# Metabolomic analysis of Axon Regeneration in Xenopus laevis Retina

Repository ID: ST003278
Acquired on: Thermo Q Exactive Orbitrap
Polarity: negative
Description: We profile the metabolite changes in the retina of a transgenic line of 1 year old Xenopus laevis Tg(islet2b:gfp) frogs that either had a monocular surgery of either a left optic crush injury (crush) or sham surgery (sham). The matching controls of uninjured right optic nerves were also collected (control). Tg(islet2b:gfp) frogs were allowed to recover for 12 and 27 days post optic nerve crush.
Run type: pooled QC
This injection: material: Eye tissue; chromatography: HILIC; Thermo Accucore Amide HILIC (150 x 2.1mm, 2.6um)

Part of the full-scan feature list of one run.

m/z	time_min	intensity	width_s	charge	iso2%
186.103	7.51	7.8e2	11	-	-
144.991	7.51	6.5e2	9	-	-
158.977	7.51	5.2e2	8	-	-
134.864	7.54	5.0e3	9	-	-
140.985	7.54	7.9e2	13	-	-
200.119	7.54	6.7e2	44	-	-
322.893	7.54	5.8e2	13	-	-
249.887	7.54	5.3e2	27	-	-
140.912	7.54	4.4e2	11	-	-
80.974	7.59	2.3e4	6	-	-
102.956	7.59	1.3e4	11	-	-
87.713	7.59	8.0e2	16	-	-
219.097	7.59	5.3e2	11	-	-
145.941	7.59	4.4e2	13	-	-
190.928	7.61	9.9e3	16	-	-
128.959	7.61	5.6e3	6	-	-
196.947	7.61	2.3e3	14	-	-
87.715	7.61	7.6e2	56	-	-
87.711	7.61	4.5e2	14	-	-
87.716	7.64	7.1e2	38	-	-
197.963	7.64	6.9e2	36	-	-
789.440	7.67	7.6e2	20	-	-
102.956	7.72	1.4e4	5	-	-
82.971	7.72	1.0e4	6	-	-
105.018	7.72	5.8e3	11	-	-
89.023	7.72	2.8e3	9	-	-
205.839	7.72	5.1e2	6	-	-
158.990	7.74	2.0e3	9	-	-
87.719	7.74	5.5e2	22	-	-
132.867	7.77	2.1e4	8	-	-
248.961	7.77	1.6e4	8	1	-
170.870	7.77	1.5e4	16	-	-
134.864	7.77	1.4e4	6	-	-
190.928	7.77	1.4e4	9	-	-
172.867	7.77	9.3e3	8	-	-
134.865	7.77	8.1e3	6	-	-
180.899	7.77	7.9e3	8	-	-
238.932	7.77	7.0e3	9	-	-
258.916	7.77	5.8e3	8	-	-
136.862	7.77	5.8e3	17	-	-
316.948	7.77	5.6e3	17	-	-
189.931	7.77	5.1e3	16	-	-
137.008	7.77	3.7e3	8	-	-
146.938	7.77	3.4e3	8	-	-
326.904	7.77	2.8e3	8	-	-
306.919	7.77	2.7e3	11	-	-
124.006	7.77	2.7e3	14	-	-
257.919	7.77	2.4e3	19	-	-
209.068	7.77	2.2e3	19	-	-
136.909	7.77	1.6e3	22	-	-
254.906	7.77	1.3e3	14	-	-
182.022	7.77	1.2e3	14	-	-
155.873	7.77	1.2e3	20	-	-
150.941	7.77	1.2e3	16	-	-
145.941	7.77	1.2e3	13	-	-
194.915	7.77	1.1e3	11	-	-
400.910	7.77	1.0e3	14	-	-
146.965	7.77	7.5e2	16	-	-
231.082	7.77	7.3e2	14	-	-
148.006	7.77	6.8e2	39	-	-
442.894	7.77	6.3e2	14	-	-
104.953	7.80	3.9e3	6	-	-
126.880	7.82	2.5e3	24	-	-
128.877	7.82	2.2e3	24	-	-
189.857	7.82	1.2e3	17	-	-
135.970	7.82	1.0e3	13	-	-
87.713	7.82	9.8e2	17	-	-
232.915	7.82	7.1e2	19	-	-
203.947	7.82	6.7e2	13	-	-
240.855	7.82	6.2e2	25	-	-
120.927	7.82	4.4e2	28	-	-
236.096	7.82	4.4e2	11	-	-
80.974	7.90	2.1e4	6	-	-
132.867	7.90	1.7e4	6	-	-
92.006	7.90	5.2e3	8	-	-
82.953	7.90	4.3e3	8	-	-
218.093	7.90	4.1e3	8	-	-
96.959	7.90	3.2e3	6	-	-
184.886	7.90	1.2e3	16	-	-
188.933	7.90	1.1e3	33	-	-
181.899	7.90	1.1e3	25	-	-
194.925	7.90	9.0e2	9	-	-
298.888	7.90	9.0e2	20	-	-
138.859	7.90	8.9e2	27	-	-
255.822	7.90	7.9e2	11	-	-
306.846	7.90	7.3e2	9	-	-
468.897	7.90	5.0e2	9	-	-
166.924	7.90	3.2e2	9	-	-
164.947	7.93	4.4e3	8	-	-
160.915	7.93	2.5e3	5	-	-
172.941	7.93	2.4e3	6	-	-
136.861	7.93	2.2e3	36	-	-
169.873	7.93	2.0e3	6	-	-
232.935	7.93	1.7e3	17	-	-
240.929	7.93	1.7e3	8	-	-
222.906	7.93	1.5e3	16	-	-
296.891	7.93	1.4e3	8	-	-
140.912	7.93	1.2e3	17	-	-
244.888	7.93	1.1e3	14	-	-
218.963	7.93	1.1e3	16	-	-
254.917	7.93	9.7e2	20	-	-
220.871	7.93	8.9e2	19	-	-
208.934	7.96	4.5e3	8	-	-
154.918	7.96	2.9e3	8	-	-
156.915	7.96	8.7e2	8	-	-
186.929	7.96	7.7e2	16	-	-
244.096	7.96	6.0e2	30	-	-
87.717	8.01	6.8e2	28	-	-
82.971	8.03	1.2e4	5	-	-
92.006	8.03	8.1e3	11	-	-
96.959	8.03	4.9e3	5	-	-
89.023	8.03	2.6e3	19	-	-
237.861	8.03	5.9e2	9	-	-
91.012	8.03	4.7e2	6	-	-
102.956	8.06	1.2e4	11	-	-
94.924	8.06	2.4e3	11	-	-
87.718	8.06	5.7e2	44	-	-
87.718	8.08	6.4e2	38	-	-
82.971	8.11	8.8e3	8	-	-
128.959	8.11	5.8e3	13	-	-
104.953	8.11	4.0e3	6	-	-
190.928	8.13	1.6e4	14	-	-
180.899	8.13	7.0e3	11	-	-
189.931	8.13	4.1e3	11	-	-
286.081	8.13	1.8e3	30	-	-
168.875	8.13	7.9e2	19	-	-
87.718	8.13	6.0e2	28	-	-
398.951	8.13	5.4e2	27	-	-
80.974	8.19	4.2e3	5	-	-
789.469	8.19	7.6e2	11	-	-
105.018	8.24	8.9e3	6	-	-
93.007	8.29	4.2e3	33	-	-
207.836	8.32	9.3e2	27	-	-
400.910	8.32	7.4e2	63	-	-
191.931	8.32	5.8e2	20	-	-
132.867	8.35	1.8e4	8	-	-
170.870	8.35	1.5e4	19	-	-
105.018	8.35	1.3e4	6	-	-
92.006	8.35	9.3e3	13	-	-
180.899	8.35	6.7e3	17	-	-
136.862	8.35	5.6e3	36	-	-
96.959	8.35	4.7e3	13	-	-
218.093	8.35	4.6e3	20	-	-
258.916	8.35	4.5e3	11	-	-
127.000	8.35	3.6e3	9	-	-
84.950	8.35	3.4e3	19	-	-
248.887	8.35	3.1e3	24	-	-
129.975	8.35	2.7e3	33	-	-
326.904	8.35	2.4e3	14	-	-
306.919	8.35	2.3e3	13	-	-
137.008	8.35	2.2e3	9	-	-
160.915	8.35	2.2e3	39	-	-
232.935	8.35	1.7e3	14	-	-
75.007	8.35	1.5e3	20	-	-
188.933	8.35	9.7e2	17	-	-
181.899	8.35	8.6e2	13	-	-
220.871	8.35	8.5e2	22	-	-
156.915	8.35	8.4e2	9	-	-
126.935	8.35	7.4e2	9	-	-
197.963	8.35	6.9e2	9	-	-
320.935	8.35	3.8e2	16	-	-
174.955	8.40	6.8e3	11	-	-
172.941	8.40	2.5e3	22	-	-
228.903	8.40	2.5e3	14	-	-
162.912	8.40	1.8e3	14	-	-
164.927	8.40	1.6e3	13	-	-
218.963	8.40	1.3e3	13	-	-
105.959	8.40	1.2e3	20	-	-
150.886	8.40	1.2e3	22	-	-
310.931	8.40	1.1e3	36	-	-
218.874	8.40	9.5e2	13	-	-
87.720	8.40	9.4e2	31	-	-
298.888	8.40	9.4e2	16	-	-
142.974	8.40	8.8e2	38	-	-
145.941	8.40	7.4e2	22	-	-
315.878	8.40	7.0e2	8	-	-
121.943	8.40	7.0e2	24	-	-
170.944	8.42	8.2e3	20	-	-
208.934	8.42	5.5e3	13	-	-
242.943	8.42	2.7e3	20	-	-
210.931	8.42	2.0e3	41	-	-
230.900	8.42	1.5e3	28	-	-
200.119	8.42	9.3e2	16	-	-
152.883	8.42	8.5e2	16	-	-
308.916	8.42	8.5e2	20	-	-
167.931	8.42	7.6e2	19	-	-
250.112	8.42	5.1e2	30	-	-
182.988	8.42	4.6e2	20	-	-
87.724	8.42	4.2e2	16	-	-
190.928	8.45	1.2e4	8	-	-
182.896	8.45	2.1e3	41	-	-
421.227	8.45	1.9e3	14	1	-
228.994	8.45	1.0e3	16	-	-
288.859	8.45	7.8e2	11	-	-
249.942	8.45	7.4e2	20	-	-
112.982	8.45	7.4e2	20	-	-
442.894	8.45	5.5e2	13	-	-
789.495	8.48	6.7e2	19	-	-
102.956	8.50	2.1e4	8	-	-
105.018	8.50	1.6e4	8	-	-
104.953	8.50	7.7e3	8	-	-
92.927	8.50	6.5e3	8	-	-
94.924	8.50	4.6e3	8	-	-
89.023	8.50	3.9e3	8	-	-
209.068	8.50	2.2e3	20	-	-
107.993	8.50	2.0e3	11	-	-
214.135	8.50	1.1e3	27	-	-
91.025	8.50	9.7e2	20	-	-
272.932	8.50	9.4e2	28	-	-
520.910	8.50	7.7e2	33	-	-
155.873	8.50	7.6e2	30	-	-
219.097	8.50	7.5e2	11	-	-
217.030	8.50	6.3e2	14	-	-
206.944	8.50	4.6e2	20	-	-
789.462	8.56	7.8e2	14	-	-
190.928	8.58	1.5e4	5	-	-
134.864	8.58	1.2e4	19	-	-
146.938	8.58	3.0e3	27	-	-
136.861	8.58	2.2e3	28	-	-
128.877	8.58	2.0e3	41	-	-
250.884	8.58	1.1e3	42	-	-
232.915	8.58	7.9e2	31	-	-
257.819	8.58	7.6e2	66	-	-
317.952	8.58	6.3e2	24	-	-
142.909	8.58	6.2e2	11	-	-
116.971	8.58	4.0e2	13	-	-
70.594	8.58	2.7e2	11	-	-
87.725	8.66	4.2e2	8	-	-
87.724	8.66	4.0e2	6	-	-
208.064	8.68	2.1e4	9	-	-
190.928	8.68	2.0e4	5	-	-
170.870	8.68	1.7e4	5	-	-
102.956	8.68	1.4e4	5	-	-
82.971	8.68	1.3e4	5	-	-
158.846	8.68	1.2e4	13	-	-
172.867	8.68	1.2e4	27	-	-
180.899	8.68	9.1e3	5	-	-
92.006	8.68	8.6e3	5	-	-
210.061	8.68	7.7e3	8	-	-
174.955	8.68	7.4e3	9	-	-
166.832	8.68	5.8e3	14	-	-
161.842	8.68	5.5e3	14	-	-
104.953	8.68	5.1e3	8	-	-
218.093	8.68	4.7e3	6	-	-
92.927	8.68	4.5e3	5	-	-
248.887	8.68	4.0e3	6	-	-
204.944	8.68	3.9e3	41	-	-
179.902	8.68	2.9e3	13	-	-
187.860	8.68	2.9e3	13	-	-
264.935	8.68	2.9e3	28	-	-
126.880	8.68	2.8e3	14	-	-
158.990	8.68	2.6e3	30	-	-
184.886	8.68	2.3e3	16	-	-
171.870	8.68	2.0e3	25	-	-
240.929	8.68	2.0e3	31	-	-
96.959	8.68	1.9e3	6	-	-
174.864	8.68	1.8e3	25	-	-
194.915	8.68	1.5e3	16	-	-
231.932	8.68	1.5e3	13	-	-
118.930	8.68	1.4e3	53	-	-
205.839	8.68	1.4e3	8	-	-
381.160	8.68	9.3e2	16	-	-
112.983	8.68	7.7e2	16	-	-
87.723	8.68	5.6e2	17	-	-
223.050	8.68	4.3e2	17	-	-
132.867	8.71	2.0e4	8	-	-
134.864	8.71	1.2e4	8	-	-
248.961	8.71	1.1e4	14	-	-
128.959	8.71	9.6e3	6	-	-
170.944	8.71	7.7e3	9	-	-
262.976	8.71	1.6e3	31	-	-
789.475	8.71	9.5e2	8	-	-
87.722	8.71	8.3e2	22	-	-
209.934	8.74	6.5e2	11	-	-
87.716	8.79	7.4e2	13	-	-
132.867	8.84	1.4e4	13	-	-
226.966	8.84	7.0e3	6	-	-
172.993	8.84	4.3e3	6	-	-
148.949	8.84	3.9e3	16	-	-
159.844	8.84	1.6e3	27	-	-
130.956	8.84	1.3e3	33	-	-
130.983	8.84	1.3e3	17	-	-
172.830	8.84	1.2e3	35	-	-
68.994	8.84	9.5e2	9	-	-
236.096	8.84	8.9e2	42	-	-
87.714	8.84	7.5e2	9	-	-
258.047	8.84	5.4e2	11	-	-
82.971	8.87	1.1e4	8	-	-
102.956	8.87	1.1e4	5	-	-
190.928	8.87	1.1e4	6	-	-
180.899	8.87	4.9e3	8	-	-
173.091	8.87	4.2e3	6	-	-
258.916	8.87	3.1e3	6	-	-
235.084	8.87	3.0e3	8	1	-
294.954	8.87	2.3e3	6	-	-
94.924	8.87	2.3e3	16	-	-
159.979	8.87	2.0e3	16	-	-
186.103	8.87	1.2e3	52	-	-
162.982	8.87	1.1e3	22	-	-
244.985	8.89	1.6e3	35	-	-
94.989	8.89	1.5e3	16	-	-
87.713	8.92	7.1e2	9	-	-
91.000	8.95	5.6e2	8	-	-
105.018	8.97	1.2e4	9	-	-
82.971	8.97	1.0e4	8	-	-
102.956	8.97	1.0e4	9	-	-
92.006	8.97	7.8e3	6	-	-
158.846	8.97	3.4e3	8	-	-
89.023	8.97	1.9e3	9	-	-
107.993	8.97	1.8e3	11	-	-
87.717	8.97	1.2e3	27	-	-
132.867	9.05	2.4e4	6	-	-
170.870	9.05	2.2e4	8	-	-
190.928	9.05	2.2e4	8	-	-
248.961	9.05	1.7e4	13	-	-
172.867	9.05	1.5e4	6	-	-
128.959	9.05	1.3e4	6	-	-
174.955	9.05	9.9e3	9	-	-
226.966	9.05	9.8e3	13	1	15
170.944	9.05	9.3e3	9	-	-
134.865	9.05	9.1e3	6	-	-
180.899	9.05	9.1e3	6	-	-
166.832	9.05	8.8e3	8	-	-
172.993	9.05	8.0e3	6	-	-
204.944	9.05	7.8e3	9	-	-
136.862	9.05	6.9e3	6	-	-
316.948	9.05	6.7e3	13	-	-
127.000	9.05	6.6e3	9	-	-
148.949	9.05	6.4e3	8	-	-
258.916	9.05	6.3e3	6	-	-
189.931	9.05	6.0e3	9	-	-
173.091	9.05	5.7e3	9	-	-
218.093	9.05	5.7e3	12	-	-
126.880	9.05	5.2e3	9	-	-
184.886	9.05	4.8e3	9	-	-
119.034	9.05	4.4e3	11	-	-
421.227	9.05	3.9e3	8	-	-
146.938	9.05	3.8e3	9	-	-
196.947	9.05	3.7e3	8	-	-
216.937	9.05	3.6e3	9	-	-
187.860	9.05	3.4e3	9	-	-
242.944	9.05	3.4e3	8	-	-
169.873	9.05	3.4e3	9	-	-
194.988	9.05	3.2e3	13	-	-
182.896	9.05	3.1e3	8	-	-
150.946	9.05	3.1e3	9	-	-
170.833	9.05	3.0e3	8	-	-
209.068	9.05	3.0e3	9	-	-
172.830	9.05	2.8e3	8	-	-
240.982	9.05	2.8e3	8	-	-
257.919	9.05	2.7e3	9	-	-
136.861	9.05	2.7e3	9	-	-
186.883	9.05	2.6e3	8	-	-
128.877	9.05	2.6e3	9	-	-
179.902	9.05	2.5e3	9	-	-
189.857	9.05	2.5e3	9	-	-
174.864	9.05	2.4e3	9	-	-
159.844	9.05	2.4e3	8	-	-
294.954	9.05	2.4e3	13	-	-
221.053	9.05	2.0e3	8	-	-
330.964	9.05	2.0e3	11	-	-
136.909	9.05	2.0e3	9	-	-
162.912	9.05	2.0e3	6	-	-
256.050	9.05	1.9e3	8	-	-
188.971	9.05	1.9e3	9	-	-
203.947	9.05	1.9e3	11	-	-
192.928	9.05	1.8e3	9	-	-
272.932	9.05	1.8e3	8	-	-
188.933	9.05	1.6e3	17	-	-
215.033	9.05	1.5e3	11	-	-
118.930	9.05	1.4e3	9	-	-
206.944	9.05	1.4e3	9	-	-
218.934	9.05	1.2e3	9	-	-
148.007	9.05	1.1e3	20	-	-
308.969	9.05	1.1e3	22	-	-
214.135	9.05	1.0e3	22	-	-
142.974	9.05	1.0e3	13	-	-
146.965	9.05	9.9e2	52	-	-
398.951	9.05	9.8e2	22	-	-
284.925	9.05	8.8e2	8	-	-
211.065	9.05	8.3e2	9	-	-
265.148	9.05	7.9e2	17	-	-
250.112	9.05	6.2e2	13	-	-
232.935	9.05	6.0e2	9	-	-
91.876	9.05	5.7e2	56	-	-
310.932	9.05	5.6e2	8	-	-
197.963	9.05	4.9e2	11	-	-
311.169	9.05	4.3e2	11	-	-
272.959	9.05	3.1e2	16	-	-
105.018	9.10	1.2e4	8	-	-
789.459	9.10	5.9e2	24	-	-
294.982	9.10	5.1e2	20	-	-
635.571	9.16	4.6e2	14	-	-
158.978	9.23	1.2e4	20	-	-
132.867	9.23	9.8e3	6	-	-
128.959	9.23	5.3e3	8	-	-
134.864	9.23	5.1e3	9	-	-
87.711	9.23	4.8e2	6	-	-
208.934	9.26	5.1e3	22	-	-
87.713	9.26	9.0e2	20	-	-
